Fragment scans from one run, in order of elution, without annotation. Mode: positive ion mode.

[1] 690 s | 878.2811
strong (>30%): 237.0790
medium (5-30%): 238.0784 239.0773 311.0982 312.1055
weak (<5%): 223.0633 299.0565

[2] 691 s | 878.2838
strong (>30%): 237.0787
medium (5-30%): 238.0801 239.0758 311.0994
weak (<5%): 223.0621 355.0725

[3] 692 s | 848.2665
strong (>30%): 299.0612 355.0700 356.0697 359.0292 808.0063
medium (5-30%): 285.0075 357.0690 371.1097 429.0883 430.0861

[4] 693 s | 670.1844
strong (>30%): 221.0804 239.0995 281.0499 285.0112 355.0697 356.0681 359.0266 360.0339
medium (5-30%): 207.0293 429.0972

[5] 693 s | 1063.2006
strong (>30%): 1003.2343 1004.2493 1005.2379 1006.2358
medium (5-30%): 475.0433 944.2360 1003.3406 1007.2267 1008.2263 1008.2832

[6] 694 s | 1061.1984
strong (>30%): 1003.2484 1004.2483 1005.2339 1006.2483
medium (5-30%): 356.0713 475.9880 549.0931 885.0369 944.2480 1007.2371

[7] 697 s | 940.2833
strong (>30%): 355.0716
medium (5-30%): 237.0766 238.0790 285.0156 356.0697 371.1004 373.0815 415.0330 429.0907 430.0990

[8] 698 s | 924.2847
strong (>30%): 922.0089
medium (5-30%): 285.0089 299.0615 341.0155 355.0732 356.0691 357.0713 359.0264 371.1014 429.0853

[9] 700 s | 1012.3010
strong (>30%): 237.0788 299.0652 355.0708 359.0286 429.0885
medium (5-30%): 285.0091 356.0713 357.0701 415.0388 445.1189

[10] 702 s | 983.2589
strong (>30%): 355.0701 429.0886
medium (5-30%): 225.0408 285.0080 356.0667 357.0694 371.1013 373.0728 430.0920 928.2382

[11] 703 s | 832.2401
strong (>30%): 239.0953 299.0631 355.0701 356.0709 359.0287
medium (5-30%): 281.0485 285.0094 357.0639 416.0387 418.9886

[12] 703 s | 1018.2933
strong (>30%): 237.0790 299.0612 355.0703 356.0680 357.0660 358.0664 359.0292 373.1008 429.0890 430.0917

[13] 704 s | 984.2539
strong (>30%): 355.0685 356.0702 359.0309 371.1011 429.0853
medium (5-30%): 281.0496 300.0609 341.0207 357.0673 445.1230

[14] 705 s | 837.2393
strong (>30%): 221.0847 299.0582 300.0630 301.0569 355.0711 356.0712 357.0654
medium (5-30%): 225.0453 240.0942 281.0544

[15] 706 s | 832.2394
strong (>30%): 239.0948 299.0593 355.0698 356.0712
medium (5-30%): 281.0497 285.0074 300.0609 357.0674 359.0266 415.0381

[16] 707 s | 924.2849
strong (>30%): 922.0063
medium (5-30%): 299.0649 355.0718 429.0795
weak (<5%): 285.0067 356.0627 357.0673 360.0273 415.0396 815.0391

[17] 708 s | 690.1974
strong (>30%): 343.0127 357.0674 359.0282 360.0298 361.0256 362.0257
medium (5-30%): 225.0438 344.0171 363.0240 431.0854

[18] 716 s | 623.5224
strong (>30%): 623.5175
medium (5-30%): 181.9487 309.1979 331.0115 363.0164 502.9951 509.1939 521.2872 569.0588 621.0744

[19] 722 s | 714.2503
strong (>30%): 237.0777 238.0809
medium (5-30%): 221.0852 225.0683 239.0770 282.0557 300.0652 311.1021 401.2401 656.6129

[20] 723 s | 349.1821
strong (>30%): 349.1824
medium (5-30%): 228.2039 253.1510 263.8782 271.9088 287.1658 305.1580 333.1637 347.1688

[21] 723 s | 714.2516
strong (>30%): 237.0791
medium (5-30%): 238.0716 239.0727 239.1019 241.0485 264.8732 283.0478 299.0599
weak (<5%): 223.0616 655.4105

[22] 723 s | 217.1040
strong (>30%): 217.1043

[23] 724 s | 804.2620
strong (>30%): 237.0798
medium (5-30%): 223.0616 238.0847 239.0815 355.0765
weak (<5%): 311.0938 357.0688 364.9862 377.2159 758.0477

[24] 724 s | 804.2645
strong (>30%): 237.0795
medium (5-30%): 238.0801 239.0753 311.0966 312.0996
weak (<5%): 239.1111 385.1143 406.9494 575.0196 693.3293

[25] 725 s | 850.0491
strong (>30%): 807.9993
medium (5-30%): 456.0052 675.9843 786.4197 808.9956 810.0096
weak (<5%): 191.8992 397.7514 628.5264 804.4973

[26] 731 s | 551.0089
strong (>30%): 300.8541 368.9760 433.9632 455.4578 471.9796 474.1518 479.4689 497.4766 509.9862 545.9443

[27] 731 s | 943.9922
strong (>30%): 943.9999
medium (5-30%): 284.1881 307.8954 558.6815 562.7098 589.6504 622.5455 640.8855 717.9365 936.0090

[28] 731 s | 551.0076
strong (>30%): 339.0089 386.4595 415.9760 423.4636 453.9662 480.9890 528.1650 529.4938 543.9600 545.9568

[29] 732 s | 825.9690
strong (>30%): 825.9693
medium (5-30%): 260.9157 277.0064 277.2969 370.9906 419.8920 436.6943 457.6957 648.6269 677.9438

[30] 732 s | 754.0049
strong (>30%): 711.9591 713.9608
medium (5-30%): 312.7322 357.9081 414.2408 511.5734 664.9479 710.8820 712.2256 712.9533

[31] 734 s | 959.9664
strong (>30%): 957.9944
medium (5-30%): 214.9209 435.9736 507.2961 574.7520 595.2588 684.8364 777.3776 799.0413 831.5135

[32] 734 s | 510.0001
strong (>30%): 395.4862
medium (5-30%): 206.9354 289.7902 342.7759 364.9952 382.7453 420.2263 433.4948 453.9449 454.9430

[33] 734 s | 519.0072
strong (>30%): 395.4799 424.4745 424.9749 433.4789 442.4841
medium (5-30%): 340.2310 386.4776 397.9747 433.9455 451.4796

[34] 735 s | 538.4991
strong (>30%): 225.0533 354.2367 377.0668 377.4511 382.8001 407.8938 410.3691 414.4720 424.9699 440.9576

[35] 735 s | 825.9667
strong (>30%): 825.9675
medium (5-30%): 188.9225 822.0093
weak (<5%): 204.8949 379.0069 622.9624 661.3299 677.9679 696.9628 724.2382

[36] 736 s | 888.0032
strong (>30%): 843.9808
medium (5-30%): 319.9313 660.6253 687.6073 705.7827 721.3807 752.7489 767.5527 772.6537 815.9431

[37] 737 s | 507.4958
strong (>30%): 214.9153 370.9705 386.4775 404.4959 424.4782 428.7576 442.4935 451.4926 480.4748 507.5002

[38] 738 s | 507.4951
strong (>30%): 377.7520 386.4778 395.4849 424.4756 433.4785 442.4814 451.4942 480.4768 489.4870 498.4974

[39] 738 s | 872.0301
strong (>30%): 829.9781 830.9827
medium (5-30%): 232.9228 366.8261 542.2610 547.8818 609.3162 699.5864 745.0950 803.1558

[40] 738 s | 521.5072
strong (>30%): 386.4766 395.4829 395.9783 424.4736 433.9443 442.4906
medium (5-30%): 370.7556 377.4669 387.0380 451.4855

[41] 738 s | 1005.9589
strong (>30%): 943.9828 1005.9626
medium (5-30%): 305.1566 356.1865 357.1828 492.8542 502.7177 766.8187 944.9960 1003.9429

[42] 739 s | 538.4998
strong (>30%): 232.9281 299.0568 347.8137 431.9913 433.7469 441.2507 442.4841 477.4627 480.4939 498.9141

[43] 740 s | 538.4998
strong (>30%): 300.0554 302.8152 320.9241 352.2557 383.7946 417.0275 453.7856 453.9456 480.2412 498.7373

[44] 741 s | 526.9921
strong (>30%): 296.2881 418.6567 420.7460 433.4860 441.5105 451.4982 463.8206 480.4847 480.9918 481.0621

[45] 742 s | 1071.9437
strong (>30%): 1011.9073 1029.9130 1030.8973 1047.9196
medium (5-30%): 927.7481 1013.9022 1027.9131 1031.9146 1048.9286 1049.9344

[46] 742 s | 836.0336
strong (>30%): 808.0005
medium (5-30%): 297.8672 366.9670 494.3117 508.6751 586.8049 625.2773 665.7753 682.2125 716.2198

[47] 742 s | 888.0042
strong (>30%): 843.9781
medium (5-30%): 293.7939 549.9504 556.6237 617.1904 728.8271 786.6132 792.5197 844.9789 845.9916

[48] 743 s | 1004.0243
strong (>30%): 943.9905
medium (5-30%): 306.9048 444.2352 522.7892 713.5811 827.7322 922.0186 944.1545 945.0122 1001.9835

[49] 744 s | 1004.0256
strong (>30%): 775.8937 943.9970
medium (5-30%): 468.7091 490.8112 730.2281 749.9238 825.9945 922.0067 944.9933 1001.9606

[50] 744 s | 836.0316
strong (>30%): 808.0026 836.0371
medium (5-30%): 383.8654 410.3055 659.5668 695.9819 724.0302 726.4855 727.9599 809.0107

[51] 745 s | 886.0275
strong (>30%): 843.9834
medium (5-30%): 543.9634 619.7283 648.9929 650.5764 698.5679 711.9487 728.9819 845.0059 846.6016

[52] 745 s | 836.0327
strong (>30%): 808.0031 836.0384
medium (5-30%): 232.9235 462.6830 517.7114 567.6776 596.3507 653.5695 686.7036 809.0066

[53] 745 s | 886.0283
strong (>30%): 843.9839
medium (5-30%): 470.7928 644.3839 654.3379 672.0735 713.9514 764.6589 814.5734 844.9798 845.0400

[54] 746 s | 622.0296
strong (>30%): 622.0272
medium (5-30%): 349.8841 415.7135 434.2321 455.1826 455.3243 476.0052 479.0247 492.9925 540.0074

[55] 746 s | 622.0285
strong (>30%): 622.0299
medium (5-30%): 172.8619 311.9335 393.8622 399.8300 427.2721 478.0110 494.7321 539.9961 540.0460

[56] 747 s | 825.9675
strong (>30%): 825.9668
medium (5-30%): 822.0110
weak (<5%): 228.9585 560.9049 574.6699 581.9264 659.5781 693.9380 695.9542 823.0482

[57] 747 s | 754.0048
strong (>30%): 711.9545
medium (5-30%): 579.9325 675.9611 712.9659 713.9526 714.9506
weak (<5%): 267.9873 516.4816 599.9254 619.7336

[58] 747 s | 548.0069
strong (>30%): 206.9386 367.4554 375.9884 395.4884 409.2468 454.9457 491.8203 494.4561 508.9891 524.7905

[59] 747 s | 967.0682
strong (>30%): 922.0099
medium (5-30%): 468.8876 473.8411 715.0190 787.9452 789.9870 801.5193 832.0943 923.0125 950.9905

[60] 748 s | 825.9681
strong (>30%): 825.9648
medium (5-30%): 822.0089
weak (<5%): 394.8700 588.7109 602.6929 637.5234 657.8116 681.4215 693.9366 693.9847

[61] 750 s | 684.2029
strong (>30%): 225.0470 341.0166 359.0252 360.0300 597.9448
medium (5-30%): 302.0508 355.0654 425.1981 598.9415 599.9328

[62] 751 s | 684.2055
strong (>30%): 356.0713 359.0245 597.9503
medium (5-30%): 188.8909 355.0890 357.0631 429.0857 470.3993 507.7439 599.9385

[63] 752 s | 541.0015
strong (>30%): 339.0086 350.3682 397.9835 414.4869 424.4687 433.9334 449.2021 451.4876 496.9905 534.7969

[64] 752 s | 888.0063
strong (>30%): 843.9846
medium (5-30%): 386.4697 425.9838 533.7831 633.3029 638.9275 714.8798 742.1588 759.8417 844.9695

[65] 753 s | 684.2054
strong (>30%): 597.9424
medium (5-30%): 221.0809 240.0968 341.0163 357.0641 359.0249 465.9196 473.7938 479.8166 599.9442

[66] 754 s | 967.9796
strong (>30%): 922.0051 923.0047
medium (5-30%): 404.4828 408.3360 558.1714 627.6278 683.2277 789.9814 846.7170 950.4833

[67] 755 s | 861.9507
strong (>30%): 861.9508
medium (5-30%): 268.8948 433.9455 443.9292 566.1336 587.7249 669.9063 676.6004 763.8975 773.5193

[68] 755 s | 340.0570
strong (>30%): 340.0600
medium (5-30%): 225.0370 245.9378 254.8806 256.2686 258.0798 273.0452 279.0340 296.9314 303.0777

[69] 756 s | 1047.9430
strong (>30%): 922.0113
medium (5-30%): 507.3740 537.4996 545.9601 861.2297 923.0245 925.9352 1011.9016 1029.9167 1047.9410

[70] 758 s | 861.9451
strong (>30%): 861.9451
medium (5-30%): 353.9899 526.8510 550.2097 572.1984 594.7151 630.7730 640.8720 662.9905 729.9807

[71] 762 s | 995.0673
strong (>30%): 922.0123
medium (5-30%): 260.8797 469.7762 514.9922 547.5172 582.2469 738.6248 771.9030 789.9822 923.0270

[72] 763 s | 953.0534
strong (>30%): 922.0123
medium (5-30%): 258.0547 352.9059 378.4224 507.4951 510.5018 689.7927 902.0330 922.0805 923.0215

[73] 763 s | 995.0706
strong (>30%): 922.0091
medium (5-30%): 434.9499 452.9100 705.7477 720.8395 922.0895 923.0007
weak (<5%): 496.9141 522.8345 561.7513

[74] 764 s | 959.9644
strong (>30%): 957.9951
medium (5-30%): 178.0512 190.0610 825.9847 901.9929 922.0161
weak (<5%): 550.8408 826.9813 924.0071 959.9746

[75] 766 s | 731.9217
strong (>30%): 729.9204 731.9252
medium (5-30%): 206.9676 421.8206 472.8744 485.8996 487.4184 487.8907 498.8633 524.9116

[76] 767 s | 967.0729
strong (>30%): 922.0132 923.0249
medium (5-30%): 451.4923 519.4886 580.9381 641.4700 654.7770 677.2453 748.9215 923.1141

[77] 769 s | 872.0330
strong (>30%): 829.9732
medium (5-30%): 465.7941 482.9627 518.9760 534.8072 551.5888 635.3214 755.6478 831.9832 844.0095

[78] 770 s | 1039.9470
strong (>30%): 922.0073 977.9407 995.9822 1021.9252 1039.9564
medium (5-30%): 244.0989 507.4851 517.8831 897.9754 1019.9484

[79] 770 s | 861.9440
strong (>30%): 274.8809 367.8861 451.8004 490.7707 545.3495 624.7494 656.7525 675.9620 729.9512 807.9863

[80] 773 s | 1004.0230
strong (>30%): 922.0136 943.9866 944.9817
medium (5-30%): 519.5078 606.7053 674.9142 698.9228 742.2520 801.6473 945.0341

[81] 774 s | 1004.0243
strong (>30%): 943.9891
medium (5-30%): 298.9553 410.0379 522.7236 700.7740 721.9916 780.8529 787.1818 922.0188 945.0060

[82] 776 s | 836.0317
strong (>30%): 808.0010 808.9959 836.0291
medium (5-30%): 518.7830 526.8251 535.9312 551.7841 631.8459 731.0070 776.5252

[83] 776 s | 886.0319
strong (>30%): 843.9831
medium (5-30%): 388.9838 473.7595 478.8711 561.0379 626.6872 664.9577 845.0117 845.9840 881.9262

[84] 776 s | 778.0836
strong (>30%): 693.9923
medium (5-30%): 427.7772 462.0304 465.4346 561.9924 562.9141 603.7355 633.2177 695.0011 695.9942

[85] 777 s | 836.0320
strong (>30%): 807.9982 836.0389
medium (5-30%): 423.9146 453.4019 470.9092 504.8293 547.8293 626.8031 733.9332 808.9969

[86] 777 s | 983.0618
strong (>30%): 922.0083
medium (5-30%): 407.4425 516.9333 545.7887 642.8642 711.0513 817.7552 819.5687 923.0304 950.0099

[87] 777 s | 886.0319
strong (>30%): 843.9864
medium (5-30%): 233.0798 287.2674 330.9606 520.8287 521.0057 596.7418 699.0176 760.1741 844.9869

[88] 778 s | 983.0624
strong (>30%): 922.0153 923.0079
medium (5-30%): 287.9557 462.8788 489.8656 620.7988 696.6364 793.8907 811.8812 943.9921

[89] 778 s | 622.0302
strong (>30%): 622.0310
medium (5-30%): 184.0228 206.9911 326.8961 331.9529 385.9920 397.3125 455.9879 510.6062 544.9820

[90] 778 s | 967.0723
strong (>30%): 922.0012
medium (5-30%): 396.9438 424.8923 584.9429 705.4001 799.6664 922.1894 922.9987 924.0221 949.9806

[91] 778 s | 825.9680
strong (>30%): 825.9666
weak (<5%): 415.0866 602.7073 603.0930 619.7797 694.9468 695.9484 822.0195 823.0245 824.0303

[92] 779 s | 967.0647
strong (>30%): 922.0139
medium (5-30%): 441.4868 523.9698 604.6989 608.9041 657.8120 692.6912 901.9944 921.7994 922.9926

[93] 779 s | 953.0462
strong (>30%): 922.0024 923.0084
medium (5-30%): 231.0095 251.1476 268.1857 433.4727 586.3236 612.2272 668.7914 842.1323

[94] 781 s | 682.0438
strong (>30%): 597.9484 599.9508
medium (5-30%): 267.0045 300.0624 342.0159 424.7393 486.9412 492.9945 494.8828 598.9745

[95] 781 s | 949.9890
strong (>30%): 922.0143
medium (5-30%): 369.9207 385.4276 576.8564 610.5086 808.0339 923.0223 940.9890 945.0222 946.0259

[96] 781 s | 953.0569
strong (>30%): 922.0106 923.0135
medium (5-30%): 424.4750 424.9920 433.0721 480.4847 656.8881 693.3849 713.9607 745.1442

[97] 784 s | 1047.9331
strong (>30%): 922.0120
medium (5-30%): 484.3867 641.1298 678.7956 689.0027 696.7972 712.9088 845.9816 1013.8987 1029.8983

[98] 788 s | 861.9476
strong (>30%): 861.9435
medium (5-30%): 348.9630 373.3137 464.8818 572.4042 593.9192 606.6519 617.8422 729.9266 754.7628

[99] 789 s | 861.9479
strong (>30%): 861.9523
medium (5-30%): 580.2203 586.7465 618.3794 646.9120 722.7366 729.0038 747.9492 752.7581 858.0133

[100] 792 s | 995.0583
strong (>30%): 922.0187
medium (5-30%): 510.4986 692.9154 713.9006 781.8538 809.0021 922.1257 923.0089 924.0285 992.4285

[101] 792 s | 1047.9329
strong (>30%): 922.0239 1029.9187
medium (5-30%): 222.1525 301.0899 471.9214 508.8400 923.0153 944.0273 1011.8873 1047.9381

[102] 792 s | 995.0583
strong (>30%): 922.0115 923.0088
medium (5-30%): 389.9186 424.9745 518.3693 602.7068 660.7569 735.2886 780.6155 832.2018

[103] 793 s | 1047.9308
strong (>30%): 922.0202
medium (5-30%): 322.8420 652.7567 836.5546 868.5951 875.6090 923.0187 1008.9083 1023.9612 1024.0408

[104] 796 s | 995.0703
strong (>30%): 922.0068
medium (5-30%): 384.9513 425.2589 472.8817 532.6447 610.9365 765.8693 922.1884 923.0228 925.0359

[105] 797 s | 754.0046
strong (>30%): 711.9559
medium (5-30%): 712.9575 713.9542
weak (<5%): 270.9359 543.9691 579.9389 675.9771

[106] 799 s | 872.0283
strong (>30%): 829.9763
medium (5-30%): 393.9829 473.7620 476.9472 516.0272 752.7784 766.6719 830.9829 843.9669 872.0174

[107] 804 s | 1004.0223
strong (>30%): 922.0036 943.9870
medium (5-30%): 433.9731 532.8966 548.4939 770.8099 883.9342 922.0980 922.1603 945.0023

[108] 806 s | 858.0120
strong (>30%): 269.9958 297.9289 348.9882 417.9277 451.9037 626.2200 654.9149 693.9955 747.9404 825.9112

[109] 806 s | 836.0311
strong (>30%): 807.9968 836.0326
medium (5-30%): 374.9697 438.8279 493.3382 544.7571 629.0789 650.1180 726.1548 808.9948

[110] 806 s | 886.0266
strong (>30%): 843.9846
medium (5-30%): 456.8222 601.7842 606.1454 626.6887 629.0017 633.0931 704.7226 765.0760 844.9850

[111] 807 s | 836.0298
strong (>30%): 808.0018 808.9991 836.0319
medium (5-30%): 352.2516 419.1573 424.9563 460.9778 606.0526 630.3938 675.9909

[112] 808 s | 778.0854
strong (>30%): 693.9861
medium (5-30%): 398.3543 510.9114 534.7886 595.2634 656.9621 693.9286 694.9879 695.0345 696.0020

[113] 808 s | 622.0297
strong (>30%): 540.0012 622.0280
medium (5-30%): 287.9440 331.9521 342.0677 395.0565 400.9414 476.0029 558.0199 619.0421

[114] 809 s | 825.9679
strong (>30%): 825.9656
medium (5-30%): 822.0066
weak (<5%): 287.9631 348.8884 427.8259 488.0164 674.8104 693.9429 774.4199 823.0287

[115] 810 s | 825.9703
strong (>30%): 825.9688
medium (5-30%): 822.0215
weak (<5%): 175.0350 245.8907 349.9328 448.0311 487.2023 649.9819 673.9318 823.0155

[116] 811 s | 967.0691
strong (>30%): 922.0074 923.0088
medium (5-30%): 368.9714 413.4877 417.8404 474.8508 496.0339 508.6955 789.9778 928.0123

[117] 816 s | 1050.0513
strong (>30%): 922.0089
medium (5-30%): 585.5579 701.8121 850.0737 922.9896 929.6261 1011.9145 1011.9864 1031.9170 1047.9277

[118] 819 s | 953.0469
strong (>30%): 922.0140 923.0122
medium (5-30%): 346.3667 356.4093 409.3953 424.8265 440.0582 441.9503 451.5283 466.3915

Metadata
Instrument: maXis
Method: C18 reversed phase, ESI, maXis Q-TOF
Run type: standard
Dataset: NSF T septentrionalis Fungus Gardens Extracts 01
